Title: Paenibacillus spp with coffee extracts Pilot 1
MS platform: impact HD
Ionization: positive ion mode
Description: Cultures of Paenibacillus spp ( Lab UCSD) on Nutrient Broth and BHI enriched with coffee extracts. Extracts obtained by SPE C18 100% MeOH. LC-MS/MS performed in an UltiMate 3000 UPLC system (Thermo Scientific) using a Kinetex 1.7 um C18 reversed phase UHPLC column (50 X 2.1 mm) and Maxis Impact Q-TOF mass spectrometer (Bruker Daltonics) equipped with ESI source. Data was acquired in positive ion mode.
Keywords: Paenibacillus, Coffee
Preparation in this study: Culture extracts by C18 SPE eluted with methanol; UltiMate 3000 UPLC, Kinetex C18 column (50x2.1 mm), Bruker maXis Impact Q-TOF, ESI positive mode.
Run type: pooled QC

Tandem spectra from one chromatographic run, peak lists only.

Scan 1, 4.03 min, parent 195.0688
69.0109  3% / 70.0319  3% / 83.0289  11% / 98.0312  3% / 109.0117  5% / 110.0436  26% / 123.0167  16% / 138.0418  100% / 139.0444  4% / 150.9458  3% /
154.0500  5% / 195.0682  24%

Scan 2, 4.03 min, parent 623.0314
125.9654  4% / 269.9241  5% / 287.9349  4% / 289.9321  8% / 290.9152  5% / 291.9255  4% / 311.9360  4% / 329.9488  4% / 331.9438  12% / 333.9401  4% /
351.9500  9% / 352.9360  3% / 353.9463  5% / 373.9557  4% / 393.9634  24% / 395.9594  4% / 413.9702  15% / 415.9662  12% / 455.9832  20% / 457.9807  5% /
475.9893  24% / 477.9849  38% / 478.9830  4% / 540.0037  100% / 541.0078  9% / 558.0160  32% / 623.0319  79%

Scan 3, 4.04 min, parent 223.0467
70.0312  10% / 73.0162  12% / 110.0435  12% / 151.0007  12% / 190.9820  92% / 191.9816  13% / 207.0154  73% / 208.9946  100% / 209.9929  9% / 210.9918  16% /
214.9667  11%

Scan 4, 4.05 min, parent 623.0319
269.9240  5% / 274.9196  4% / 287.9355  5% / 289.9326  7% / 290.9140  4% / 291.9274  5% / 311.9352  4% / 329.9496  5% / 331.9435  14% / 333.9402  5% /
351.9514  9% / 352.9379  4% / 353.9478  5% / 373.9559  5% / 391.9659  4% / 393.9634  24% / 395.9605  6% / 413.9709  14% / 415.9663  15% / 455.9823  19% /
457.9779  7% / 475.9892  24% / 477.9848  37% / 478.9820  4% / 540.0036  100% / 541.0075  9% / 558.0154  31% / 623.0314  74%

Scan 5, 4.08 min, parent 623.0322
125.9655  4% / 247.9178  4% / 269.9239  4% / 287.9348  5% / 289.9300  8% / 290.9158  4% / 291.9271  5% / 311.9376  4% / 329.9472  4% / 331.9438  13% /
333.9398  4% / 351.9512  10% / 352.9366  4% / 353.9485  4% / 373.9564  5% / 393.9627  27% / 395.9596  4% / 413.9701  16% / 415.9658  14% / 455.9820  21% /
457.9797  6% / 475.9893  23% / 477.9850  37% / 478.9812  4% / 540.0037  100% / 541.0051  10% / 558.0154  33% / 623.0312  77%

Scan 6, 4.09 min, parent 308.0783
84.0494  8% / 91.0233  6% / 98.9466  10% / 110.0440  34% / 116.9588  7% / 122.0435  5% / 129.0765  8% / 155.0613  7% / 156.0525  17% / 182.0389  8% /
191.0657  11% / 210.0364  12% / 217.0932  6% / 231.1060  21% / 233.1207  6% / 238.0712  35% / 239.0742  7% / 239.1318  6% / 268.0872  23% / 282.0657  15% /
308.0781  100%

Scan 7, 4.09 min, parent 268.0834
98.9461  4% / 110.0428  5% / 130.9788  3% / 136.0384  4% / 155.0571  3% / 156.0569  2% / 184.0923  93% / 185.0959  11% / 211.1024  2% / 211.1252  3% /
212.0895  68% / 213.0922  8% / 240.0883  3% / 268.0835  100%

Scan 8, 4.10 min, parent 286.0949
110.0437  4% / 184.0921  21% / 185.0958  2% / 212.0890  24% / 213.0934  4% / 268.0833  100% / 269.0869  15% / 286.0944  6%

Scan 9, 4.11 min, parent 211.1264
70.0317  57% / 72.0110  12% / 83.0280  15% / 86.0644  19% / 90.8746  6% / 93.0143  10% / 95.0323  8% / 98.0309  47% / 99.0342  6% / 110.0432  73% /
112.0003  8% / 114.0644  24% / 127.0608  10% / 130.9759  7% / 138.1031  48% / 139.1049  6% / 153.0429  24% / 154.0511  100% / 155.0574  8% / 155.1323  9% /
156.0531  5% / 165.1163  6% / 183.1293  26% / 184.0918  34% / 194.0992  9% / 211.1257  44%

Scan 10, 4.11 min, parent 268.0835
98.9458  9% / 110.0427  3% / 116.9574  3% / 130.9778  4% / 136.0368  5% / 156.0578  4% / 183.0768  3% / 183.1302  3% / 184.0923  100% / 185.0967  5% /
211.1275  4% / 212.0891  65% / 213.0921  5% / 254.1399  3% / 268.0834  78%

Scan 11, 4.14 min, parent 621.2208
322.0946  100% / 323.0979  22% / 324.1003  3% / 540.0035  4%

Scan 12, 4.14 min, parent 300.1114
184.0922  10% / 212.0896  17% / 213.0928  2% / 268.0832  100% / 269.0867  14% / 286.0949  5%

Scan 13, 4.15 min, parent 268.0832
156.0579  4% / 184.0923  97% / 185.0955  11% / 196.0935  3% / 212.0895  63% / 213.0930  8% / 268.0832  100%

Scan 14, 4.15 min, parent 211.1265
70.0317  7% / 70.9466  10% / 86.0651  3% / 88.9605  2% / 98.0306  9% / 110.0438  3% / 114.0646  4% / 138.1046  6% / 153.0442  3% / 154.0502  13% /
155.1324  2% / 156.0583  8% / 168.0601  3% / 169.0700  2% / 182.0794  2% / 183.0836  2% / 183.1302  2% / 184.0922  100% / 185.0954  18% / 186.1002  2% /
196.0939  3% / 211.1269  10%

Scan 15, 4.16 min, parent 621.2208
322.0946  100% / 323.0979  22% / 324.1007  3% / 477.9862  2% / 540.0036  6%

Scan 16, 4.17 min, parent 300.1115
184.0923  11% / 212.0895  18% / 213.0927  3% / 268.0831  100% / 269.0865  14% / 286.0946  6%

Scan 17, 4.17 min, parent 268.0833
156.0581  3% / 168.0589  2% / 184.0921  94% / 185.0958  10% / 196.0915  3% / 212.0896  59% / 213.0932  8% / 240.0858  2% / 268.0833  100%

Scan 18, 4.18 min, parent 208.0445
70.0316  12% / 70.9459  20% / 86.0667  5% / 88.9617  5% / 98.0301  22% / 110.0425  9% / 114.0648  19% / 138.1049  20% / 141.0311  5% / 153.0431  8% /
154.0509  22% / 155.1314  12% / 164.0046  5% / 183.1291  15% / 184.0926  100% / 185.0975  14% / 196.0965  7% / 197.0382  5%

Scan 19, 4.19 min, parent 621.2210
322.0945  100% / 323.0978  22% / 324.1001  3% / 477.9850  3% / 540.0035  8% / 558.0158  3%

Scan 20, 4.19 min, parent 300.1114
184.0923  11% / 212.0894  17% / 213.0929  3% / 268.0830  100% / 269.0867  14% / 286.0946  6%

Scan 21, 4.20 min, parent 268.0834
156.0581  4% / 184.0921  96% / 185.0956  12% / 196.0923  4% / 212.0894  65% / 213.0921  8% / 268.0833  100%

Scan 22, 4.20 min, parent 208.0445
70.0317  11% / 70.9473  27% / 72.0111  10% / 86.0662  13% / 88.9618  9% / 98.0314  43% / 111.9997  6% / 114.0650  14% / 138.1035  36% / 150.0392  6% /
154.0533  26% / 155.1329  12% / 164.0086  7% / 165.1167  6% / 166.1022  9% / 168.0591  6% / 179.0947  6% / 183.1286  36% / 184.0926  100% / 185.0940  8% /
197.0348  8%

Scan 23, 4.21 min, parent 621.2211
322.0945  100% / 323.0979  22% / 324.1013  3% / 393.9633  4% / 413.9701  3% / 415.9664  2% / 455.9828  3% / 475.9900  3% / 477.9851  6% / 540.0040  16% /
558.0145  5%

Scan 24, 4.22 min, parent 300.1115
184.0923  11% / 212.0895  18% / 213.0927  2% / 268.0834  100% / 269.0862  14% / 286.0954  6%

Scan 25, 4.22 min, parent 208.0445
70.0318  53% / 70.9465  44% / 86.0647  37% / 98.0318  62% / 114.0642  50% / 138.1027  65% / 151.0967  15% / 154.0517  95% / 155.1313  38% / 183.1285  69% /
184.0930  100% / 194.0965  13% / 197.0373  14%

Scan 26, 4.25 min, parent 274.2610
84.0510  11% / 88.0457  13% / 91.0242  51% / 98.9460  5% / 103.0247  11% / 105.0419  57% / 106.0586  12% / 115.0276  16% / 117.0424  55% / 129.0438  25% /
141.0438  7% / 153.0448  9% / 155.0622  38% / 165.0480  7% / 178.0581  36% / 179.0653  27% / 190.0598  8% / 191.0659  92% / 192.0759  18% / 193.0841  8% /
203.0677  34% / 204.0756  33% / 205.0839  52% / 217.0848  23% / 218.0918  66% / 233.1163  53% / 256.2485  30% / 274.2605  100%

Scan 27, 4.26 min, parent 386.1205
92.0175  2% / 106.0376  6% / 108.0168  5% / 155.9887  6% / 157.0251  7% / 195.0687  3% / 202.0782  5% / 214.0685  4% / 215.0751  11% / 229.0924  100% /
230.0973  32% / 231.1072  31% / 232.1092  4% / 245.0865  3% / 293.0582  4% / 305.1134  3% / 320.1406  5% / 386.1201  27%

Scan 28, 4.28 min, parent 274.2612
70.0304  5% / 84.0502  5% / 88.0444  7% / 91.0236  47% / 98.9456  5% / 103.0245  7% / 105.0412  45% / 106.0582  5% / 115.0268  11% / 117.0430  57% /
128.0342  5% / 129.0445  23% / 141.0481  10% / 155.0634  25% / 178.0578  33% / 179.0656  28% / 190.0589  5% / 191.0661  100% / 192.0735  13% / 193.0813  11% /
203.0685  37% / 204.0746  27% / 205.0827  55% / 217.0824  18% / 218.0918  62% / 233.1163  47% / 256.2493  9% / 274.2609  50%

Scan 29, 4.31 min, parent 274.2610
84.0493  4% / 91.0240  43% / 98.9458  8% / 103.0267  12% / 105.0408  40% / 115.0273  19% / 117.0429  64% / 128.0384  6% / 129.0438  25% / 141.0451  9% /
154.0548  6% / 155.0630  27% / 165.0485  5% / 178.0570  30% / 179.0649  29% / 190.0575  9% / 191.0660  100% / 192.0732  12% / 193.0817  12% / 202.0602  4% /
203.0680  44% / 204.0751  34% / 205.0825  45% / 217.0834  14% / 218.0913  69% / 233.1162  58% / 256.2489  7% / 274.2593  18%

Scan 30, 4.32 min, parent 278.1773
84.0492  6% / 91.0240  43% / 92.0266  5% / 105.0418  58% / 115.0267  16% / 117.0429  60% / 129.0443  21% / 141.0457  9% / 153.0458  5% / 155.0624  35% /
178.0569  29% / 179.0650  31% / 191.0657  100% / 192.0715  25% / 193.0818  15% / 202.0604  5% / 203.0670  33% / 204.0745  32% / 205.0825  50% / 206.0864  7% /
207.0979  6% / 217.0848  16% / 218.0915  59% / 219.0952  11% / 231.1015  8% / 233.1159  51% / 234.1197  10% / 278.1763  24%

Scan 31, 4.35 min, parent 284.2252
68.0167  5% / 108.0151  15% / 109.0744  6% / 110.0431  18% / 117.0428  57% / 118.0455  9% / 128.0367  13% / 129.0455  26% / 130.0460  6% / 131.0591  7% /
141.0456  17% / 143.0617  92% / 144.0672  12% / 145.0769  6% / 155.0630  11% / 155.9890  15% / 156.0547  14% / 157.0792  33% / 169.0778  5% / 171.0967  27% /
175.0001  5% / 182.0844  5% / 183.0953  13% / 197.1147  34% / 211.1029  24% / 217.0943  7% / 235.1029  9% / 284.2235  100%

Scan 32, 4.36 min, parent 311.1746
98.9479  9% / 108.0162  2% / 110.0442  4% / 111.0156  4% / 116.9592  4% / 125.0347  2% / 153.0342  4% / 155.0611  6% / 155.9893  2% / 156.0531  8% /
180.9643  2% / 181.0986  2% / 184.0933  7% / 209.0988  18% / 210.0379  3% / 210.0710  2% / 212.0888  15% / 213.0950  3% / 238.0700  6% / 245.0871  3% /
268.0832  100% / 269.0858  15% / 282.0612  4% / 286.0986  8%

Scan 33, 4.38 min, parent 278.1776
84.0496  7% / 91.0240  46% / 103.0262  10% / 105.0412  46% / 115.0261  10% / 117.0429  70% / 118.0479  6% / 129.0435  21% / 155.0618  36% / 156.0652  6% /
178.0571  24% / 179.0645  29% / 190.0587  5% / 191.0658  100% / 192.0714  27% / 193.0801  15% / 203.0669  39% / 204.0734  43% / 205.0837  39% / 207.0980  5% /
217.0832  8% / 218.0921  63% / 219.0948  9% / 231.0981  5% / 233.1162  62% / 234.1194  10% / 268.0831  5% / 278.1779  31%

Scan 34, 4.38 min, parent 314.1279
184.0924  6% / 212.0896  12% / 268.0832  100% / 269.0866  15% / 270.0892  2% / 286.0950  6%

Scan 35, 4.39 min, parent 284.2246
106.0568  4% / 108.0158  6% / 110.0432  13% / 117.0429  14% / 141.0449  4% / 143.0611  11% / 145.0775  4% / 156.0517  12% / 162.0788  4% / 171.0926  3% /
183.0976  4% / 184.0886  5% / 185.1109  6% / 197.1149  8% / 211.1012  13% / 212.0901  8% / 228.1270  5% / 235.1019  6% / 243.0597  3% / 268.0830  100% /
269.0863  8% / 284.2247  17%

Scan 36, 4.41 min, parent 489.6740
268.0833  16% / 269.0869  3% / 305.0703  2% / 314.0755  15% / 319.0864  9% / 328.0916  35% / 329.0941  4% / 333.1024  33% / 334.1031  4% / 342.1077  100% /
343.1107  13% / 344.1048  2% / 388.0997  4% / 489.6736  9%

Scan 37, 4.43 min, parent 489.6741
268.0834  15% / 269.0869  3% / 305.0702  3% / 314.0754  15% / 319.0867  9% / 328.0917  35% / 329.0942  4% / 333.1027  34% / 334.1033  5% / 342.1079  100% /
343.1104  13% / 344.1045  2% / 388.0994  3% / 489.6741  9%

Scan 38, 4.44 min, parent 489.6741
268.0835  15% / 269.0872  3% / 305.0709  3% / 314.0754  14% / 319.0863  9% / 328.0916  36% / 329.0944  4% / 333.1023  33% / 334.1026  4% / 342.1076  100% /
343.1106  12% / 344.1057  2% / 388.0999  4% / 489.6742  9%

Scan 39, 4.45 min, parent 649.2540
308.0786  4% / 319.0855  2% / 328.0917  3% / 333.1025  11% / 336.1118  100% / 336.3533  3% / 337.1142  60% / 338.1172  7% / 342.1077  14% / 489.6737  5% /
490.1753  3%

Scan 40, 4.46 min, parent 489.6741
268.0831  15% / 269.0865  2% / 305.0705  3% / 314.0753  15% / 319.0864  9% / 328.0917  36% / 329.0941  4% / 333.1025  33% / 334.1033  4% / 342.1076  100% /
343.1105  12% / 344.1051  3% / 388.0999  4% / 489.6736  9%

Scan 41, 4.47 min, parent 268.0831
156.0585  4% / 184.0924  100% / 185.0958  13% / 196.0934  3% / 212.0896  59% / 213.0927  7% / 240.0862  2% / 268.0833  83%

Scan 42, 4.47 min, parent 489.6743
268.0836  16% / 269.0863  3% / 305.0698  3% / 314.0756  15% / 319.0870  8% / 328.0917  35% / 329.0943  4% / 333.1031  33% / 334.1034  4% / 342.1078  100% /
343.1104  12% / 344.1056  2% / 388.1002  3% / 489.6744  9%

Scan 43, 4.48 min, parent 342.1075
184.0928  5% / 212.0893  10% / 268.0836  100% / 269.0865  20% / 270.0912  3% / 280.0490  3% / 286.0939  9% / 314.0744  10% / 319.0850  2% / 328.0905  11% /
330.0208  3% / 333.1011  2% / 334.0877  5% / 340.1232  2% / 342.1061  11%

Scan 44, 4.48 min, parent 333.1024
184.0918  2% / 212.0893  7% / 240.0544  5% / 242.1034  2% / 258.0660  7% / 268.0834  100% / 269.0872  17% / 276.0782  11% / 280.0516  5% / 286.0958  7% /
294.0896  9% / 298.0641  9% / 305.0700  5% / 308.0784  38% / 309.0808  4% / 314.0750  25% / 316.0750  15% / 317.0780  3% / 319.0862  7% / 328.0910  24% /
333.1019  6%

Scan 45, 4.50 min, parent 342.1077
184.0892  5% / 212.0898  11% / 213.0912  3% / 240.0872  2% / 268.0829  100% / 269.0865  16% / 270.0880  3% / 286.0954  7% / 294.0891  2% / 298.0604  3% /
314.0759  7% / 316.0777  4% / 328.0884  6% / 333.1022  4% / 334.0854  5% / 339.1231  2% / 340.1250  2% / 342.1090  14%

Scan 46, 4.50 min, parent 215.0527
84.9657  7% / 98.9463  8% / 102.9771  11% / 110.0444  5% / 116.9566  3% / 120.9916  5% / 132.9324  10% / 139.0033  3% / 140.1205  6% / 149.9175  3% /
150.9481  4% / 155.0576  4% / 156.0572  8% / 162.0714  24% / 167.0531  3% / 168.0587  4% / 172.0923  3% / 184.0921  70% / 185.0939  9% / 187.1029  6% /
188.0868  3% / 189.0956  4% / 190.0282  4% / 190.0662  6% / 190.1019  4% / 204.0456  5% / 212.0894  100% / 213.0971  12%

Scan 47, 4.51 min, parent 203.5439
56.9292  11% / 98.9459  24% / 102.9397  13% / 102.9775  13% / 129.0471  10% / 141.0394  11% / 184.0923  100% / 185.0971  25%

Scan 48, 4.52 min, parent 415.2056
91.0237  6% / 107.0576  12% / 117.0426  2% / 119.0589  100% / 120.0626  12% / 133.0398  2% / 135.0559  12% / 334.0872  4% / 336.1101  8%

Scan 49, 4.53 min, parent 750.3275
336.1110  100% / 337.1137  22% / 338.1174  4% / 437.1879  21% / 438.1910  6%

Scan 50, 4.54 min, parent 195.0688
70.0315  3% / 83.0289  6% / 98.0305  4% / 109.0126  4% / 110.0434  26% / 121.0036  2% / 123.0166  17% / 124.0842  3% / 138.0416  100% / 139.0451  5% /
150.9463  3% / 154.0500  5% / 184.0915  4% / 195.0685  25%

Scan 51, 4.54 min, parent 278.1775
84.0495  5% / 91.0237  56% / 92.0295  6% / 103.0246  5% / 105.0418  53% / 106.0449  4% / 115.0272  15% / 117.0431  68% / 118.0456  6% / 129.0448  26% /
155.0626  38% / 178.0570  32% / 179.0650  29% / 191.0657  100% / 192.0720  22% / 193.0831  10% / 203.0668  33% / 204.0746  39% / 205.0826  50% / 206.0874  6% /
207.0956  5% / 217.0848  13% / 218.0918  70% / 219.0966  9% / 231.1014  7% / 233.1165  64% / 234.1202  8% / 278.1769  17%
